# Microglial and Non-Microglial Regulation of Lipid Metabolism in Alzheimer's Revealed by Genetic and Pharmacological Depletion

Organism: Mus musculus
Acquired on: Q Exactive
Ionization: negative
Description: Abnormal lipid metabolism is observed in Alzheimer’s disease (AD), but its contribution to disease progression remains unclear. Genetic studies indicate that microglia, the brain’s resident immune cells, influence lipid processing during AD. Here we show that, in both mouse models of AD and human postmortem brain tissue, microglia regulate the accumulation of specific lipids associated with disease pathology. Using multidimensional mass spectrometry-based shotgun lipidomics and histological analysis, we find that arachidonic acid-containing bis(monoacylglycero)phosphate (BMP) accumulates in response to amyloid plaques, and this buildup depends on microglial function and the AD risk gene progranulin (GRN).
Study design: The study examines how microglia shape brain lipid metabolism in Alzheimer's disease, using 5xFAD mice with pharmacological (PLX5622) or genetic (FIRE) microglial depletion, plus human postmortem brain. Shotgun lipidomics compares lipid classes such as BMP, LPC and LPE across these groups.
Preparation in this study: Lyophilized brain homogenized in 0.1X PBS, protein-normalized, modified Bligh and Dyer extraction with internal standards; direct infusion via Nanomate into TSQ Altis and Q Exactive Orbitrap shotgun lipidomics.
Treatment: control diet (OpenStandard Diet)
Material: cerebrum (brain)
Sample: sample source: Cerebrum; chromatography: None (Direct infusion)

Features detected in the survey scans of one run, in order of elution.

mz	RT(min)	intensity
925.923	3.89	8.5e4
784.547	3.89	8.0e4
699.494	3.89	7.9e4
825.930	3.89	7.8e4
659.548	3.89	7.7e4
960.932	3.89	7.7e4
862.604	3.89	7.6e4
718.464	3.89	7.6e4
858.926	3.89	7.2e4
587.318	3.89	7.1e4
910.551	3.89	7.1e4
808.568	3.89	7.0e4
861.231	3.89	6.9e4
795.442	3.89	6.9e4
728.557	3.89	6.8e4
936.935	3.89	6.7e4
760.484	3.89	6.7e4
802.558	3.89	6.6e4
844.605	3.89	6.4e4
997.825	3.89	6.3e4
776.507	3.89	6.3e4
864.566	3.89	6.3e4
723.978	3.89	6.1e4
973.548	3.89	5.9e4
800.542	3.89	5.8e4
665.438	3.89	5.8e4
565.518	3.89	5.7e4
995.124	3.89	5.7e4
564.342	3.89	5.6e4
976.781	3.89	5.6e4
700.525	3.89	5.4e4
876.585	3.89	5.4e4
557.309	3.89	5.3e4
759.938	3.89	5.3e4
716.521	3.89	5.3e4
830.532	3.89	5.3e4
970.936	3.89	5.3e4
704.406	3.89	5.1e4
974.827	3.89	5.1e4
742.537	3.89	5.1e4
808.929	3.89	4.9e4
690.942	3.89	4.9e4
660.387	3.89	4.8e4
782.495	3.89	4.8e4
782.432	3.89	4.7e4
768.528	3.89	4.6e4
934.940	3.89	4.5e4
675.940	3.89	4.5e4
611.094	3.89	4.5e4
991.914	3.89	4.4e4
739.169	3.89	4.4e4
957.128	3.89	4.2e4
942.924	3.89	4.1e4
876.621	3.89	4.1e4
743.439	3.89	4.1e4
913.579	3.89	4.1e4
559.471	3.89	4.0e4
809.611	3.89	4.0e4
599.319	3.89	4.0e4
734.970	3.89	3.7e4
683.499	3.89	3.7e4
850.549	3.89	3.7e4
655.419	3.89	3.6e4
719.397	3.89	3.6e4
989.089	3.89	3.5e4
819.487	3.89	3.5e4
615.376	3.89	3.5e4
988.841	3.89	3.5e4
623.526	3.89	3.5e4
779.576	3.89	3.5e4
639.461	3.89	3.4e4
643.289	3.89	3.4e4
774.527	3.89	3.3e4
758.387	3.89	3.3e4
856.508	3.89	3.2e4
562.518	3.89	3.2e4
983.081	3.89	3.2e4
940.827	3.89	3.2e4
768.543	3.89	3.1e4
613.301	3.89	3.1e4
617.329	3.89	3.1e4
704.195	3.89	3.0e4
734.417	3.89	3.0e4
614.463	3.89	2.9e4
637.445	3.89	2.9e4
712.986	3.89	2.9e4
571.350	3.89	2.6e4
776.434	3.89	2.6e4
856.928	3.89	2.6e4
730.545	3.89	2.6e4
584.416	3.89	2.5e4
594.288	3.89	2.5e4
704.303	3.89	2.5e4
758.931	3.89	2.5e4
567.948	3.89	2.5e4
827.455	3.91	2.3e5
746.511	3.91	1.9e5
814.559	3.91	1.0e5
738.501	3.91	1.0e5
820.510	3.91	1.0e5
797.531	3.91	9.8e4
564.534	3.91	9.7e4
886.604	3.91	9.1e4
750.498	3.91	8.9e4
794.545	3.91	8.6e4
842.930	3.91	8.6e4
860.589	3.91	7.1e4
764.522	3.91	6.6e4
806.546	3.91	6.4e4
892.615	3.91	6.2e4
722.512	3.91	5.8e4
854.495	3.91	5.7e4
821.514	3.91	5.4e4
742.386	3.91	5.3e4
600.510	3.91	5.3e4
772.986	3.91	5.2e4
861.547	3.91	5.2e4
620.919	3.91	5.1e4
913.528	3.91	5.0e4
729.455	3.91	5.0e4
721.499	3.91	4.8e4
586.495	3.91	4.7e4
807.499	3.91	4.6e4
727.001	3.91	4.6e4
720.516	3.91	4.1e4
812.443	3.91	3.8e4
821.543	3.91	3.5e4
843.593	3.91	3.4e4
550.518	3.91	3.4e4
722.339	3.91	3.1e4
691.526	3.91	3.1e4
802.406	3.91	3.0e4
790.479	3.91	2.8e4
927.934	3.91	2.7e4
655.309	3.91	2.5e4
812.578	3.91	2.4e4
788.972	3.91	2.1e4
777.362	3.91	2.0e4
926.424	3.91	1.7e4
878.601	3.92	2.0e5
904.616	3.92	2.0e5
659.384	3.92	1.8e5
790.549	3.92	1.6e5
906.632	3.92	1.4e5
771.392	3.92	1.4e5
849.544	3.92	1.3e5
887.845	3.92	1.3e5
975.780	3.92	1.2e5
891.641	3.92	1.1e5
761.491	3.92	1.1e5
941.802	3.92	9.9e4
703.402	3.92	8.7e4
817.577	3.92	8.1e4
727.507	3.92	7.0e4
703.300	3.92	5.8e4
663.422	3.92	5.5e4
664.346	3.92	4.3e4
583.471	3.92	3.8e4
957.786	3.92	3.8e4
575.466	3.92	3.3e4
858.468	3.96	1.9e5
553.278	3.96	5.5e4
876.428	3.96	3.6e4
918.489	3.96	3.6e4
584.949	3.96	3.5e4
662.339	3.96	3.1e4
582.516	3.96	2.5e4
